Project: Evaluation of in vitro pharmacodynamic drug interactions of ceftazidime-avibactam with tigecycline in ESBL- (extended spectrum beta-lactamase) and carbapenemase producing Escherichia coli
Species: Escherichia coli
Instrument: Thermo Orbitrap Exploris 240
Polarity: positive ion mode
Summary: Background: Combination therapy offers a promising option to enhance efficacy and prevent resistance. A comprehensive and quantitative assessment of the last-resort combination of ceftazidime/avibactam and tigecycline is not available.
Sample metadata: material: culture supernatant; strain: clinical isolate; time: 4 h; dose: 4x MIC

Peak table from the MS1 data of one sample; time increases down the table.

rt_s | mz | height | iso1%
274 | 173.1283 | 4.1e6 | 9
274 | 287.1711 | 2.3e6 | -
274 | 392.2177 | 2.1e6 | -
274 | 530.3543 | 1.6e6 | 27
274 | 562.3703 | 9.7e5 | -
274 | 620.3644 | 5.6e5 | -
275 | 663.4275 | 1.8e6 | 32
276 | 166.0805 | 1.3e6 | -
277 | 333.2209 | 6.4e6 | -
277 | 302.2070 | 1.8e6 | 22
277 | 297.1264 | 7.5e5 | -
277 | 732.4272 | 6.9e5 | -
277 | 278.1384 | 5.1e5 | -
278 | 423.2598 | 3.3e6 | -
278 | 229.1484 | 2.6e6 | -
278 | 626.3748 | 1.9e6 | 39
278 | 136.0755 | 1.1e6 | -
278 | 207.0874 | 1.1e6 | -
278 | 130.0973 | 8.0e5 | -
278 | 393.2210 | 6.1e5 | -
279 | 311.1023 | 6.1e6 | 19
279 | 166.0813 | 1.8e6 | -
279 | 479.2971 | 1.5e6 | 29
279 | 589.3223 | 1.1e6 | -
279 | 354.2132 | 5.4e5 | -
279 | 685.4091 | 5.1e5 | -
280 | 103.0541 | 2.9e6 | -
280 | 167.0833 | 1.0e6 | -
280 | 433.2442 | 8.5e5 | -
280 | 666.3334 | 6.9e5 | -
280 | 319.2053 | 6.8e5 | -
280 | 554.3175 | 5.9e5 | -
281 | 523.3119 | 3.1e6 | 28
281 | 557.2962 | 1.8e6 | 35
281 | 104.0527 | 6.1e5 | -
281 | 542.3540 | 1.6e6 | 29
281 | 136.0756 | 1.5e6 | -
281 | 429.2704 | 6.4e5 | -
281 | 288.1744 | 5.1e5 | -
282 | 263.1282 | 4.6e6 | 12
